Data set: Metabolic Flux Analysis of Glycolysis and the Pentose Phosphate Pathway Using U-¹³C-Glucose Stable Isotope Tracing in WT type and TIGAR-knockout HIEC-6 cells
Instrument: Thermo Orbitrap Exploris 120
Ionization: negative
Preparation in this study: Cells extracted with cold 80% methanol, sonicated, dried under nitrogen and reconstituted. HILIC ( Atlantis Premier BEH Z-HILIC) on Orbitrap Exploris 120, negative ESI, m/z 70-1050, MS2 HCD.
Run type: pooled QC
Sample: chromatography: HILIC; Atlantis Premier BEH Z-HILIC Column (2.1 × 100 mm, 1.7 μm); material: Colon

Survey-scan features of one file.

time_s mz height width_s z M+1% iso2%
236 828.163 4.1e4 2 - - -
237 579.207 1.2e5 5 - - -
237 436.033 1.1e5 6 - - -
237 855.228 7.6e4 2 - - -
237 677.151 5.8e4 6 - - -
237 847.159 5.6e4 2 - - -
237 411.909 5.2e4 2 - - -
237 636.092 5.1e4 2 - - -
237 590.066 4.9e4 1 - - -
237 555.131 4.8e4 2 - - -
237 608.038 3.5e4 1 - - -
237 653.105 3.4e4 2 - - -
237 571.105 1.0e5 2 - - -
237 427.962 4.3e4 3 - - -
237 631.988 3.1e4 2 - - -
237 426.964 3.0e4 2 - - -
237 534.010 3.0e4 2 - - -
237 533.012 2.7e4 2 - - -
237 611.995 2.4e4 2 - - -
237 429.960 2.2e4 2 - - -
237 612.993 2.1e4 2 - - -
237 647.032 2.1e4 2 - - -
238 412.933 2.3e4 3 - - -
240 496.959 2.9e4 2 - - -
240 600.040 2.2e4 1 - - -
255 821.503 1.6e5 7 - - -
255 774.001 1.2e5 6 - - -
256 609.994 1.2e5 5 - - -
256 780.503 1.2e5 3 - - -
256 565.988 1.2e5 4 - - -
257 733.014 1.0e5 6 - - -
257 693.041 8.4e4 5 - - -
257 1044.551 1.1e5 3 - - -
257 1029.033 9.9e4 6 - - -
257 694.078 9.1e4 5 - - -
257 717.005 5.3e4 10 - - -
257 1049.971 1.2e5 6 - - -
257 880.962 9.6e4 6 1 83 -
258 1000.982 1.5e5 9 - - -
258 709.978 1.2e5 3 - - -
258 798.458 5.7e4 9 - - -
258 505.115 1.7e5 3 - - -
258 978.024 1.3e5 4 - - -
258 799.003 7.2e4 6 - - -
258 550.958 7.1e4 5 - - -
259 974.446 1.2e5 2 - - -
259 1016.954 1.1e5 2 - - -
259 1021.451 7.8e4 8 - - -
259 879.964 7.3e4 8 - - -
259 1020.947 1.6e5 6 - - -
259 942.997 1.0e5 9 - - -
259 662.062 7.1e4 5 - - -
259 417.037 5.3e4 5 - - -
260 754.974 1.5e5 11 - - -
260 651.010 9.5e4 6 - - -
260 751.481 9.3e4 7 - - -
260 647.993 4.7e4 5 - - -
260 968.468 1.7e5 7 - - -
260 933.445 1.1e5 7 - - -
260 1024.940 7.2e4 5 - - -
260 886.967 6.5e4 5 - - -
261 938.945 1.3e5 8 2 62 -
261 927.468 1.3e5 4 2 95 -
261 708.046 5.0e4 4 - - -
261 845.466 1.1e5 7 - - -
261 390.000 9.6e4 8 - - -
261 892.442 8.3e4 6 - - -
261 980.449 8.2e4 5 - - -
261 744.064 4.8e4 3 - - -
261 730.049 4.3e4 3 - - -
262 916.960 1.5e5 11 - - -
262 926.027 1.3e5 5 - - -
262 550.048 7.1e4 4 - - -
262 754.033 4.9e4 3 - - -
262 648.045 4.8e4 2 - - -
262 922.974 3.3e4 4 - - -
262 669.950 1.6e5 8 - - -
262 844.024 1.3e5 6 - - -
262 1008.030 1.0e5 7 1 60 -
262 839.460 8.4e4 9 - - -
262 804.464 7.4e4 5 - - -
262 856.944 7.2e4 6 - - -
262 921.465 6.1e4 3 2 60 -
262 1014.944 5.4e4 4 1 85 -
262 992.432 4.5e4 4 - - -
262 802.012 4.0e4 4 - - -
262 663.045 3.9e4 3 - - -
262 821.959 3.3e4 4 - - -
262 929.918 3.3e4 5 - - -
262 892.998 3.2e4 3 - - -
262 857.443 2.7e4 6 - - -
262 762.020 1.3e5 6 1 27 -
262 1032.933 1.3e5 8 1 31 -
262 991.930 8.3e4 8 - - -
262 680.018 7.6e4 6 - - -
262 721.958 7.5e4 6 - - -
262 592.027 5.3e4 6 - - -
262 904.424 5.0e4 5 - - -
262 782.958 4.8e4 5 - - -
262 581.157 3.9e4 4 - - -
262 1048.963 3.8e4 5 - - -
262 802.955 3.2e4 6 - - -
262 499.153 2.4e4 3 - - -
263 897.945 1.2e5 7 - - -
263 945.424 6.1e4 5 2 58 -
263 851.441 5.3e4 4 - - -
263 868.443 4.1e4 3 - - -
263 626.043 3.9e4 3 - - -
263 586.009 3.8e4 5 - - -
263 791.939 3.6e4 5 - - -
263 481.004 3.2e4 2 - - -
263 539.931 2.7e4 5 - - -
263 863.002 2.5e4 4 - - -
263 598.015 2.1e4 3 - - -
263 803.961 1.4e5 9 - - -
263 839.961 5.0e4 5 - - -
263 774.941 4.7e4 3 - - -
263 724.984 4.4e4 5 - - -
263 1044.910 4.3e4 3 - - -
263 506.155 4.1e4 4 - - -
263 455.175 3.2e4 2 - - -
263 837.977 2.8e4 4 - - -
263 673.973 2.6e4 4 - - -
264 834.956 1.3e5 12 - - -
264 632.950 1.0e5 9 - - -
264 960.964 6.5e4 5 - - -
264 884.956 5.7e4 6 - - -
264 986.425 5.4e4 5 2 92 -
264 868.927 5.4e4 6 1 41 -
264 1027.429 5.3e4 4 - - -
264 942.939 3.9e4 5 - - -
264 1035.418 2.5e4 3 - - -
264 999.965 2.5e4 3 - - -
264 670.950 9.0e4 9 - - -
264 433.194 6.4e4 3 - - -
264 815.942 5.9e4 4 2 58 -
264 1021.924 5.3e4 4 1 83 -
264 909.928 4.3e4 6 - - -
264 931.932 3.7e4 3 - - -
264 763.462 3.3e4 4 - - -
264 974.949 3.3e4 3 - - -
264 944.926 2.6e4 4 - - -
264 794.968 2.5e4 4 - - -
264 923.920 2.4e4 3 - - -
265 762.960 1.6e5 10 - - -
265 852.946 4.4e4 5 - - -
265 460.167 3.5e4 2 - - -
265 964.919 3.4e4 3 1 88 -
265 786.926 3.3e4 3 - - -
265 810.440 3.0e4 3 - - -
265 917.958 2.4e4 3 - - -
265 785.941 2.4e4 3 - - -
265 914.957 1.4e5 6 - - -
265 668.951 1.4e5 8 - - -
265 614.985 1.2e5 11 1 19 -
265 950.930 1.1e5 7 - - -
265 966.960 6.9e4 7 - - -
265 850.938 4.9e4 5 - - -
265 932.946 4.3e4 4 - - -
265 1026.928 4.1e4 5 - - -
265 849.931 3.4e4 4 - - -
265 939.918 3.3e4 2 - - -
265 450.979 2.4e4 4 - - -
265 575.941 2.4e4 2 - - -
265 763.909 2.3e4 2 - - -
266 832.955 1.3e5 5 - - -
266 750.950 1.2e5 7 - - -
266 680.957 8.3e4 8 - - -
266 621.935 3.2e4 5 - - -
266 881.009 3.1e4 5 - - -
266 876.969 2.8e4 3 - - -
266 788.933 2.8e4 2 - - -
266 712.964 2.7e4 3 - - -
266 703.939 2.7e4 4 - - -
266 397.226 2.5e4 4 - - -
266 957.405 2.4e4 3 - - -
266 445.131 2.2e4 3 - - -
266 672.971 1.3e5 11 - - -
266 1040.916 3.6e4 3 - - -
267 1000.020 1.2e5 2 - - -
267 848.967 9.8e4 2 - - -
267 577.998 8.4e4 2 - - -
267 930.973 7.5e4 2 - - -
267 660.001 6.4e4 2 - - -
267 876.005 6.4e4 2 - - -
267 794.003 6.3e4 2 - - -
267 1023.984 5.7e4 2 - - -
267 766.964 5.7e4 2 - - -
267 743.004 5.5e4 2 - - -
267 606.038 5.1e4 2 - - -
267 742.006 4.7e4 1 - - -
267 859.975 4.7e4 1 - - -
267 777.973 3.8e4 1 - - -
267 812.050 3.0e4 2 - - -
267 1013.974 2.8e4 2 - - -
267 590.004 1.7e5 2 - - -
267 933.028 1.5e5 2 - - -
267 496.994 1.2e5 2 1 34 -
267 495.995 9.5e4 2 - - -
267 1015.032 9.0e4 2 - - -
